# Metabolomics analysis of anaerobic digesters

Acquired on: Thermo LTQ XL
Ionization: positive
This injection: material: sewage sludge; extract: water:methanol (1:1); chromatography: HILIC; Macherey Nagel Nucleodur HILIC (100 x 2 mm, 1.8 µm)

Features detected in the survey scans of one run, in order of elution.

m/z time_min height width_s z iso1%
98.975 9.38 1.0e4 12 - -
64.015 9.40 4.0e5 6 - -
123.091 9.40 2.3e5 13 - -
81.987 9.40 5.2e4 26 - -
325.073 9.40 3.8e4 15 - -
260.044 9.40 2.6e4 50 - -
345.213 9.40 1.2e4 28 - -
158.996 9.41 1.0e5 53 - -
288.191 9.41 1.5e4 30 - -
170.128 9.43 9.9e4 30 - -
192.141 9.43 7.4e4 26 - -
523.302 9.43 2.9e4 79 - -
179.048 9.43 2.6e4 25 - -
164.106 9.43 2.4e4 7 - -
611.355 9.43 1.7e4 31 - -
105.042 9.43 1.6e4 22 - -
164.102 9.43 9.8e3 10 - -
86.096 9.46 1.7e4 15 - -
80.993 9.46 1.3e4 33 - -
609.176 9.46 1.1e4 6 - -
180.978 9.47 4.4e4 57 - -
150.058 9.47 3.5e4 13 - -
398.002 9.47 1.4e4 10 - -
320.181 9.47 9.5e3 18 - -
59.067 9.47 8.5e3 21 - -
411.322 9.47 8.0e3 10 - -
158.984 9.49 1.3e4 13 - -
98.975 9.49 1.3e4 7 - -
122.964 9.49 9.6e3 28 - -
83.060 9.49 8.8e3 22 - -
183.047 9.49 8.8e3 12 - -
151.096 9.49 8.7e3 14 - -
423.162 9.50 1.8e4 13 - -
330.042 9.50 1.5e4 25 - -
246.145 9.50 1.5e4 13 - -
119.090 9.50 1.0e4 6 - -
284.085 9.50 9.3e3 10 - -
120.966 9.52 1.5e5 46 - -
326.068 9.52 3.6e4 24 - -
112.896 9.52 2.7e4 25 - -
324.075 9.52 1.4e4 7 - -
289.113 9.52 1.2e4 29 - -
467.188 9.52 1.0e4 6 - -
324.993 9.52 8.0e3 12 - -
60.044 9.53 3.5e5 3 - -
74.096 9.53 1.2e5 43 - -
164.106 9.53 3.4e4 18 - -
286.107 9.53 2.9e4 23 - -
309.098 9.53 1.4e4 18 - -
304.063 9.53 1.3e4 17 - -
286.100 9.53 1.0e4 5 - -
200.019 9.53 9.0e3 9 - -
136.940 9.55 3.8e5 7 - -
196.952 9.55 1.2e5 55 - -
130.159 9.55 6.3e4 54 - -
325.073 9.55 5.2e4 9 - -
287.036 9.55 3.5e4 18 - -
479.276 9.55 3.0e4 29 - -
104.992 9.55 2.5e4 8 - -
212.087 9.55 2.2e4 39 - -
164.115 9.55 1.2e4 5 - -
81.044 9.55 1.0e4 20 - -
254.157 9.55 9.5e3 25 - -
199.180 9.55 9.4e3 13 - -
204.016 9.56 1.2e4 62 - -
182.031 9.56 8.1e3 19 - -
165.109 9.58 9.1e4 10 - -
219.134 9.58 7.3e4 16 - -
430.302 9.58 2.9e4 12 - -
316.985 9.58 2.6e4 13 - -
240.999 9.58 2.3e4 35 - -
354.941 9.58 2.2e4 4 - -
222.005 9.58 1.9e4 14 - -
398.002 9.58 1.3e4 17 - -
60.044 9.59 3.7e5 5 - -
145.108 9.59 3.1e4 9 - -
274.176 9.59 2.1e4 12 - -
326.065 9.61 4.2e4 9 - -
138.938 9.61 3.6e4 40 - -
178.125 9.61 3.6e4 30 - -
256.973 9.61 3.4e4 42 - -
568.331 9.61 1.1e4 29 - -
144.982 9.61 8.3e3 24 - -
219.017 9.62 1.1e5 55 - -
435.251 9.62 1.5e4 21 - -
290.171 9.62 1.4e4 28 - -
467.188 9.62 1.2e4 12 - -
141.005 9.62 9.4e3 16 - -
118.086 9.63 1.6e5 32 - -
268.097 9.63 3.7e4 20 - -
315.031 9.63 1.5e4 14 - -
96.921 9.63 1.3e4 17 - -
214.083 9.63 1.2e4 13 - -
524.305 9.63 1.1e4 11 - -
362.025 9.63 9.6e3 32 - -
223.075 9.65 1.5e4 10 - -
218.943 9.65 1.5e4 32 - -
286.125 9.65 1.5e4 13 - -
200.027 9.65 1.2e4 22 - -
391.284 9.65 9.0e3 23 - -
